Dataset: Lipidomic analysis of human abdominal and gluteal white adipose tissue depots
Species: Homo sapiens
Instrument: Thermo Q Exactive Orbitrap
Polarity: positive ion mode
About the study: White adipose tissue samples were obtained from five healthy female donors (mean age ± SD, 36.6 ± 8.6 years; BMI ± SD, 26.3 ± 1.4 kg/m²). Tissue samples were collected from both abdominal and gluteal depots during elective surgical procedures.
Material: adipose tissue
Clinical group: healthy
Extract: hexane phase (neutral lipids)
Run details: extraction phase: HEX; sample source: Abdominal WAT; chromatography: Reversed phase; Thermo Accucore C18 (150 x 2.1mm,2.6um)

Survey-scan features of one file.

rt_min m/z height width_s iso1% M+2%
32.89 578.8698 5.9e4 33 57 -
32.89 700.0424 5.8e4 55 - -
32.89 322.8262 5.7e4 14 - -
32.89 602.9844 5.4e4 19 - -
32.89 638.2052 4.9e4 38 - -
32.89 603.1850 4.8e4 14 - -
32.89 593.8797 4.5e4 33 - -
32.89 620.3936 4.1e4 19 - -
32.89 255.0635 3.9e4 14 - -
32.89 826.7741 3.7e4 36 - -
32.89 708.7606 3.7e4 11 - -
32.89 655.6146 3.4e4 14 - -
32.89 287.2414 3.2e4 30 - -
32.94 284.8704 3.1e5 25 - -
32.94 424.8977 1.9e5 25 - -
32.94 278.9014 1.4e5 30 - -
32.94 404.8200 1.4e5 19 - -
32.94 498.8420 1.4e5 22 - -
32.94 566.8296 1.2e5 16 - -
32.94 504.7988 9.9e4 19 - -
32.94 572.7863 7.6e4 16 - -
32.94 420.8343 7.2e4 14 - -
32.94 691.2371 6.5e4 44 - -
32.94 640.7730 6.2e4 14 - -
32.94 623.0629 5.8e4 41 - -
32.94 708.8479 5.1e4 68 - -
32.94 717.4525 4.8e4 55 - -
32.94 629.5999 4.8e4 22 - -
32.94 699.8415 4.8e4 74 - -
32.94 682.2313 4.8e4 49 - -
32.94 804.2538 4.0e4 19 - -
32.94 638.0043 3.7e4 14 - -
32.98 262.8884 2.5e5 27 - -
32.98 430.8543 2.1e5 22 - -
32.98 382.8379 1.3e5 22 - -
32.98 352.8457 1.1e5 19 - -
32.98 630.2332 7.7e4 55 - -
32.98 470.8918 6.6e4 27 - -
32.98 615.5576 6.2e4 44 - -
32.98 726.4584 6.1e4 39 - -
32.98 656.0160 5.8e4 30 - -
32.98 510.7551 5.6e4 14 - -
32.98 586.2073 5.5e4 55 - -
32.98 330.8633 5.4e4 27 - -
32.98 270.9715 5.3e4 36 - -
32.98 615.3908 5.2e4 47 113 -
32.98 538.8787 4.7e4 19 - -
32.98 673.8273 4.5e4 25 - -
32.98 620.5945 4.5e4 27 - -
32.98 482.8051 4.4e4 22 - -
32.98 601.2172 4.4e4 36 - -
32.98 612.8230 4.3e4 16 - -
32.98 578.7431 4.1e4 11 - -
32.98 700.2428 4.0e4 33 - -
32.98 488.7729 3.4e4 14 - -
32.98 337.2743 3.4e4 58 - -
33.03 368.8229 2.0e5 30 - -
33.03 436.8108 1.3e5 22 - -
33.03 608.2204 5.8e4 58 - -
33.03 544.8359 5.4e4 22 - -
33.03 708.6453 4.8e4 90 - -
33.03 628.8002 4.8e4 22 - -
33.03 717.6527 4.5e4 47 - -
33.03 690.8343 4.4e4 33 - -
33.03 761.6783 4.0e4 47 - -
33.03 562.7156 4.0e4 11 - -
33.03 571.5321 3.8e4 19 - -
33.03 312.2257 3.7e4 58 - -
33.03 584.6984 3.6e4 11 - -
33.03 770.4843 3.4e4 33 - -
33.03 622.8440 3.4e4 11 - -
33.03 310.8528 3.3e4 49 - -
33.03 599.3815 3.2e4 33 - -
33.08 346.8410 1.1e5 38 - -
33.08 402.9033 9.4e4 47 - -
33.08 593.5451 7.5e4 58 - -
33.08 476.8483 6.8e4 27 - -
33.08 601.0500 6.6e4 44 - -
33.08 735.0625 5.0e4 41 - -
33.08 691.0365 4.8e4 58 - -
33.08 540.7346 4.8e4 19 - -
33.08 743.8682 4.6e4 44 - -
33.08 566.7696 4.5e4 30 - -
33.08 634.7570 4.3e4 11 - -
33.08 652.2467 4.1e4 68 - -
33.08 414.8174 4.1e4 16 - -
33.08 770.2836 3.9e4 28 - -
33.08 673.2252 3.8e4 22 - -
33.08 608.0533 3.6e4 33 - -
33.08 674.4286 3.1e4 30 - -
33.08 518.7516 3.1e4 14 - -
33.08 628.4805 3.0e4 109 - -
33.12 420.7842 8.2e4 28 - -
33.12 398.8024 6.6e4 44 - -
33.12 498.7816 6.1e4 36 - -
33.12 408.8607 6.1e4 28 - -
33.12 622.7285 5.8e4 57 79 -
33.12 615.8925 4.2e4 90 - -
33.12 263.1646 2.6e4 41 - -
33.17 334.9154 1.0e5 74 - -
